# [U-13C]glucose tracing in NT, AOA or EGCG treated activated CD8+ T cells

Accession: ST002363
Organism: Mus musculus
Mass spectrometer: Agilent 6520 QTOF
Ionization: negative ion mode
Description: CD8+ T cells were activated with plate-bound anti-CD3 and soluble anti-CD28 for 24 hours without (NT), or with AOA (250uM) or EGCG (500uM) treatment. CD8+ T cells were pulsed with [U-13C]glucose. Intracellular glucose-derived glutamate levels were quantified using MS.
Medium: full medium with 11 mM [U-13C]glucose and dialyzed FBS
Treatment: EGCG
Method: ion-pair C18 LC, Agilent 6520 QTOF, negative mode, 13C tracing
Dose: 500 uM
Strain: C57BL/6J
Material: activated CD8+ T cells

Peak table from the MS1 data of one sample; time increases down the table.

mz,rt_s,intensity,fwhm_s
204.966,632,1.5e3,3
164.942,634,1.5e3,6
204.966,640,1.5e3,17
164.940,640,1.6e3,5
431.038,643,1.2e3,17
304.913,644,1.5e3,10
240.910,644,1.1e3,9
228.960,646,1.2e3,9
431.040,646,1.4e3,2
164.937,647,1.8e3,3
304.915,648,1.5e3,8
238.861,650,1.6e3,7
240.909,650,1.4e3,11
164.940,652,1.6e3,5
240.855,652,1.2e3,17
164.942,655,1.6e3,2
